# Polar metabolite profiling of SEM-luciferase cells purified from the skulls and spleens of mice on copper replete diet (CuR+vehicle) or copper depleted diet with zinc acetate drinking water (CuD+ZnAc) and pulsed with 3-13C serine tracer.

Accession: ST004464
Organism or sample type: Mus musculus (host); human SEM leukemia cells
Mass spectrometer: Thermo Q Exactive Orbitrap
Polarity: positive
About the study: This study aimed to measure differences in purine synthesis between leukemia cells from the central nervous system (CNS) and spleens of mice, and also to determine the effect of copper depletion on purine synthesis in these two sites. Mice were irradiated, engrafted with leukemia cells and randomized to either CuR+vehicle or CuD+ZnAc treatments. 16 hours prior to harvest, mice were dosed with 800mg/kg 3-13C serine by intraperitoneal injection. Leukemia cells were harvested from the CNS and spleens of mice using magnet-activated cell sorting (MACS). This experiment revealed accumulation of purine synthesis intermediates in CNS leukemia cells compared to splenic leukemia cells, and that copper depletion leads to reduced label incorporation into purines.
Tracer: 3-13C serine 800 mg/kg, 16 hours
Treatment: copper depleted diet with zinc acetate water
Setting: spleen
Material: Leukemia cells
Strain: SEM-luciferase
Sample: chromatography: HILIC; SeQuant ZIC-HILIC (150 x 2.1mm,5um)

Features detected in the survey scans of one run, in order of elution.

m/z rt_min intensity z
189.086 8.39 5.3e5 -
293.075 8.39 3.8e5 -
347.043 8.39 3.7e5 -
178.122 8.39 3.3e5 -
224.055 8.39 3.2e5 -
198.052 8.39 3.2e5 -
274.095 8.39 2.7e5 -
235.629 8.39 2.7e5 -
170.092 8.39 2.1e5 -
137.065 8.39 1.9e5 -
248.070 8.39 1.9e5 -
400.232 8.39 1.6e5 -
360.044 8.41 1.1e6 -
129.018 8.41 1.1e6 -
276.062 8.41 7.3e5 -
104.135 8.41 5.9e5 -
329.047 8.41 4.1e5 -
291.059 8.41 3.1e5 -
354.320 8.41 2.9e5 -
198.075 8.41 2.8e5 -
244.159 8.41 2.8e5 -
176.055 8.41 2.6e5 -
296.086 8.41 2.5e5 -
195.068 8.41 2.0e5 -
373.019 8.43 7.8e5 -
394.057 8.43 7.7e5 -
74.023 8.43 5.1e5 -
166.070 8.43 4.0e5 -
211.069 8.43 3.2e5 -
418.043 8.43 3.1e5 -
552.066 8.43 2.9e5 -
237.002 8.43 2.8e5 -
118.049 8.43 2.7e5 -
386.073 8.43 2.6e5 -
313.000 8.43 2.4e5 -
193.053 8.43 2.2e5 -
284.070 8.43 2.2e5 -
210.194 8.43 1.7e5 -
342.087 8.45 9.6e5 -
333.055 8.45 6.4e5 -
210.059 8.45 4.8e5 -
398.991 8.45 4.1e5 -
377.068 8.45 4.0e5 -
190.070 8.45 4.0e5 -
276.989 8.45 3.6e5 -
433.069 8.45 3.4e5 -
444.306 8.45 3.2e5 -
412.091 8.45 3.0e5 -
471.006 8.45 2.5e5 -
239.061 8.45 2.2e5 -
214.089 8.45 2.1e5 -
493.081 8.45 1.9e5 -
219.094 8.45 1.6e5 -
347.056 8.47 1.2e6 -
281.052 8.47 7.9e5 -
382.023 8.47 7.9e5 -
157.060 8.47 4.7e5 -
278.077 8.47 3.7e5 -
379.068 8.47 3.6e5 -
365.978 8.47 3.1e5 -
245.071 8.47 2.8e5 -
333.099 8.47 2.8e5 -
218.063 8.47 2.7e5 -
203.065 8.47 2.5e5 -
280.093 8.47 2.4e5 -
194.117 8.47 2.4e5 -
104.111 8.49 1.1e6 -
290.077 8.49 1.0e6 -
104.070 8.49 8.1e5 -
257.070 8.49 6.7e5 -
206.064 8.49 6.7e5 -
348.073 8.49 6.7e5 -
666.097 8.49 6.6e5 1
434.052 8.49 4.7e5 -
377.010 8.49 3.8e5 -
104.114 8.49 3.7e5 -
680.447 8.49 3.5e5 -
321.065 8.49 2.8e5 -
459.047 8.49 2.7e5 -
264.064 8.49 2.4e5 -
471.075 8.49 1.8e5 -
784.553 8.49 1.7e5 -
230.061 8.49 1.7e5 -
294.072 8.51 1.1e6 -
551.039 8.51 9.2e5 -
250.086 8.51 8.7e5 -
299.061 8.51 5.4e5 -
308.086 8.51 4.4e5 -
289.002 8.51 2.7e5 -
214.069 8.51 2.5e5 -
204.085 8.51 2.1e5 -
272.164 8.51 2.0e5 -
164.066 8.51 2.0e5 -
252.102 8.53 1.2e6 -
155.042 8.53 7.1e5 -
371.023 8.53 6.0e5 -
168.043 8.53 5.1e5 -
279.677 8.53 3.6e5 -
224.073 8.54 9.6e5 -
104.135 8.54 5.2e5 -
130.039 8.54 3.1e5 -
321.079 8.54 2.7e5 -
85.028 8.56 9.9e5 -
508.077 8.56 9.7e5 -
221.000 8.56 6.5e5 -
169.985 8.56 4.7e5 -
94.045 8.56 3.9e5 -
280.082 8.56 3.4e5 -
498.079 8.56 3.3e5 -
266.116 8.56 3.0e5 -
346.045 8.58 1.0e6 -
172.060 8.58 6.4e5 -
473.132 8.58 4.8e5 -
442.054 8.58 3.6e5 -
75.031 8.58 3.3e5 -
484.073 8.60 8.8e5 -
273.067 8.60 6.3e5 -
318.054 8.60 5.4e5 -
513.048 8.60 5.3e5 -
130.058 8.60 4.1e5 -
82.065 8.60 2.5e5 -
570.424 8.60 2.2e5 -
148.072 8.62 1.2e6 -
587.101 8.62 4.8e5 -
648.114 8.62 3.7e5 -
295.102 8.62 3.7e5 -
130.045 8.64 9.4e5 -
441.058 8.64 3.9e5 -
89.054 8.64 3.6e5 -
631.092 8.64 3.0e5 -
331.040 8.66 8.0e5 -
629.093 8.66 7.6e5 -
331.056 8.66 6.0e5 -
538.010 8.66 4.4e5 -
353.007 8.66 3.2e5 -
85.041 8.66 2.6e5 -
130.045 8.68 1.1e6 -
647.112 8.68 9.9e5 -
192.023 8.68 9.4e5 -
80.049 8.68 5.4e5 -
339.030 8.68 5.0e5 -
91.713 8.68 4.0e5 -
552.070 8.68 4.0e5 -
136.021 8.68 2.9e5 -
198.075 8.68 2.6e5 -
356.055 8.70 8.0e5 -
520.082 8.70 7.0e5 -
184.005 8.70 6.5e5 -
353.079 8.70 5.7e5 -
713.155 8.70 4.0e5 -
73.076 8.70 3.6e5 -
514.078 8.70 3.5e5 -
112.095 8.70 2.2e5 -
381.039 8.70 2.1e5 -
538.101 8.72 5.5e5 -
87.091 8.72 3.3e5 -
353.091 8.72 2.9e5 -
205.084 8.72 2.6e5 -
110.057 8.74 1.2e6 -
148.079 8.74 8.0e5 -
482.375 8.74 4.8e5 -
156.041 8.74 4.1e5 -
584.111 8.74 3.7e5 -
170.092 8.74 2.9e5 -
708.455 8.74 2.7e5 -
210.078 8.74 2.6e5 -
139.050 8.74 2.4e5 -
614.450 8.74 1.9e5 -
421.088 8.75 1.1e6 -
222.026 8.75 8.3e5 -
548.108 8.75 7.6e5 -
420.309 8.75 4.5e5 -
425.022 8.75 3.6e5 -
96.044 8.75 2.7e5 -
516.119 8.77 1.1e6 -
184.139 8.77 6.9e5 -
532.351 8.77 5.1e5 -
86.096 8.77 3.7e5 -
107.053 8.79 5.8e5 -
254.013 8.79 5.4e5 -
389.101 8.79 5.0e5 -
453.075 8.79 3.4e5 -
260.019 8.79 3.0e5 -
409.055 8.79 2.9e5 -
104.110 8.81 7.9e5 -
412.091 8.81 4.0e5 -
332.032 8.81 3.4e5 -
184.088 8.81 3.3e5 -
109.076 8.81 2.9e5 -
448.079 8.81 2.6e5 -
297.123 8.81 2.2e5 -
190.049 8.81 1.9e5 -
410.051 8.83 1.1e6 -
242.122 8.83 7.0e5 -
184.140 8.83 5.9e5 -
182.164 8.83 4.7e5 -
220.078 8.83 4.1e5 -
148.109 8.83 3.5e5 -
199.055 8.83 3.4e5 -
378.064 8.83 3.0e5 -
